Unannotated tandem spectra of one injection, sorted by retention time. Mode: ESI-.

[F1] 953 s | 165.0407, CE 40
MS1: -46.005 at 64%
66.0092	98
68.9048	51
74.9902	111
82.0408	76
93.0011	80
96.9690	54
118.8483	52
118.9253	75
149.0095	999
152.9281	52
165.0408	198

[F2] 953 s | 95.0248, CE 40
50.0027	114
52.0498	108
68.0136	222
79.9568	999
95.0248	772

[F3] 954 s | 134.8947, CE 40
99.9257	75
134.8947	999

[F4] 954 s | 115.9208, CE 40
97.9312	93
99.9258	999

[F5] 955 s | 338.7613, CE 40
109.0284	192
183.0115	999
197.8429	226
199.8520	967
250.0277	256
284.1390	221
338.7610	288

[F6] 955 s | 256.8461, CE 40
99.9257	88
116.9287	999

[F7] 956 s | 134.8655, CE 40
99.9258	595
134.8659	999

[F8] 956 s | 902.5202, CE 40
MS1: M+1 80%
99.9259	42
116.9286	999
171.0024	38
184.9317	30
207.2448	33
559.4030	34
723.2787	32
780.8780	31

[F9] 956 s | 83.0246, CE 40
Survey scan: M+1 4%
66.9586	16
76.0901	7
83.0247	999

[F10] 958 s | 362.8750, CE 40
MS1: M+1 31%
99.9255	999
118.8381	621
129.0269	537
145.9913	593
265.0015	560

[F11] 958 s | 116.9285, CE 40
99.9258	342
116.9286	999

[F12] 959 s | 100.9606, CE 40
83.9302	73
100.9608	999

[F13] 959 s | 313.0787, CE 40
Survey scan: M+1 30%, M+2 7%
61.9882	43
74.9901	394
91.0218	999
93.0009	342
115.9207	51
290.8411	49

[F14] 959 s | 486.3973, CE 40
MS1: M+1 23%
56.9806	888
75.0928	900
112.9047	999
292.2336	992

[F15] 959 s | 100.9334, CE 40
83.9306	9
92.0878	7
100.9334	999

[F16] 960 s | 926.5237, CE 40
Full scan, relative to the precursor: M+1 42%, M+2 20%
99.9258	91
116.9286	999

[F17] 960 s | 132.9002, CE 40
65.0139	53
92.0250	13
97.9314	57
106.0410	23
132.9005	999

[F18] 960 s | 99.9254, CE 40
83.9307	10
97.9311	78
99.9258	999

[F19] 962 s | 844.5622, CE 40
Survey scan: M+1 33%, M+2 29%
86.0751	640
95.8624	576
96.8845	589
283.2653	824
794.5693	999

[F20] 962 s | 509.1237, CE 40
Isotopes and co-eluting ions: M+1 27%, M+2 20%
62.9156	210
78.0568	217
81.0728	267
99.9258	999
103.1185	215
133.1211	250
306.0934	232

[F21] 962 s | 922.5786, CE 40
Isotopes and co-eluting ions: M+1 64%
112.9860	999
321.2241	172
418.3131	183
562.3696	195
796.2629	190

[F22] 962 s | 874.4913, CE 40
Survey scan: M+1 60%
116.9286	999
223.9567	31
294.7998	36
348.2796	32
527.5615	40
758.2217	36
843.6592	34

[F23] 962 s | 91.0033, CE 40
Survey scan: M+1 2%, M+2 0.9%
65.0139	999
74.1902	272
77.0098	274

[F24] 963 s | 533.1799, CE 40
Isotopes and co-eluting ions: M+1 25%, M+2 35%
53.9169	661
131.0543	736
211.9891	720
243.9550	735
369.9606	688
403.3228	722
509.8222	999

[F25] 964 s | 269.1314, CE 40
62.9635	999
75.9738	86
200.8811	89
269.1337	113

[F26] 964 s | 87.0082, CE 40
55.7536	142
61.3522	160
72.3316	127
87.0085	999

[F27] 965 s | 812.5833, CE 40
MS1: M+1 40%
82.0260	788
115.8909	874
177.1078	857
310.2722	930
785.4201	999

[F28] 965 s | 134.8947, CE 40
99.9258	74
134.8947	999

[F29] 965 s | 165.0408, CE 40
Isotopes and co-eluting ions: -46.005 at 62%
66.0092	64
71.9475	39
77.9801	42
82.0405	50
93.0009	100
96.9696	70
121.0298	46
136.8914	48
149.0097	999

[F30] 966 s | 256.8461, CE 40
99.9259	70
116.9286	999

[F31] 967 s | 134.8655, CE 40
99.9256	352
134.8658	999

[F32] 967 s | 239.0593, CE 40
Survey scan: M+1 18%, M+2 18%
54.0018	30
74.9902	123
91.0218	129
92.0805	67
93.0011	112
116.9284	50
149.0096	62
223.0290	999

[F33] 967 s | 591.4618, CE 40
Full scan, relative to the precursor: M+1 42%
51.8906	212
58.8678	227
63.1781	200
82.9740	211
125.6372	242
144.2899	232
201.1166	225
591.4624	999

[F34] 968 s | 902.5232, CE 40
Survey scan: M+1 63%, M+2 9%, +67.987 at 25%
92.0882	38
99.9258	76
116.9286	999

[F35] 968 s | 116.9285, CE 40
99.9258	343
100.9258	13
116.9286	999

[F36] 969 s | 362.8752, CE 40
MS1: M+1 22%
50.2207	417
52.1976	372
56.7771	433
67.5448	410
99.9258	999
292.5678	487

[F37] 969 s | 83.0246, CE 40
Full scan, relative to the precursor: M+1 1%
58.9098	8
68.0010	17
83.0247	999

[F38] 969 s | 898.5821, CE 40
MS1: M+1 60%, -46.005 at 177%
112.9861	959
116.9286	999
147.1088	168
306.3120	165
391.4539	171
443.9262	179
783.3851	175

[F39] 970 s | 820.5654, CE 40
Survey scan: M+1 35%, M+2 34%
224.9930	267
279.2340	999
281.1068	342
322.8811	301
352.6535	284

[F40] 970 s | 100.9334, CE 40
83.9304	14
100.9334	999

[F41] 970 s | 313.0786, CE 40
74.9902	520
91.0218	999
93.0010	459
115.9208	54
116.9286	62
119.9730	46
274.9304	43

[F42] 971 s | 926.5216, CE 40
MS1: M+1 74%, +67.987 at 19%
99.9258	83
116.9287	999

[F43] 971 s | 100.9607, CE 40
83.9302	72
100.9608	999

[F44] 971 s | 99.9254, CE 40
70.9740	6
97.9313	77
99.9258	999

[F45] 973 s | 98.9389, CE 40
61.9036	10
68.0061	11
78.9655	13
98.9389	999

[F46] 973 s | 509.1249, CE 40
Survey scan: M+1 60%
99.9257	999
272.0511	248
419.9406	261
509.1291	571

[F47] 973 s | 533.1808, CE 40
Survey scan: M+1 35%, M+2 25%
199.2173	715
273.1853	764
351.2447	768
431.2131	793
464.7189	990
518.0699	999

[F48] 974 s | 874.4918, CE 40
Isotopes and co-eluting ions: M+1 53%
116.9287	999
612.5038	34
665.8858	42

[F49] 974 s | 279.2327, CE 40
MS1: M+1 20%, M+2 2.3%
279.2340	999

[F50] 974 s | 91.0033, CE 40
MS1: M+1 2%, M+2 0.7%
50.0028	765
65.0139	999

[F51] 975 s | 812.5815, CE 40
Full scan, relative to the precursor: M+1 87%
78.9585	732
103.0801	533
159.0547	641
169.9425	607
228.2044	761
231.7946	629
303.2330	999
452.2115	669
752.5515	878
798.1503	897

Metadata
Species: Canis lupus familiaris
Instrument: Thermo Q Exactive Orbitrap
Preparation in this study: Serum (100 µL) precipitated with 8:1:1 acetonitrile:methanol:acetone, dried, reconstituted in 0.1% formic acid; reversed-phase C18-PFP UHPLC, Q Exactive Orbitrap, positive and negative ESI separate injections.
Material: serum
Sample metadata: chromatography: Reversed phase; ACE Excel 2 C18-PFP (100 x 2.1mm, 2um)
Study: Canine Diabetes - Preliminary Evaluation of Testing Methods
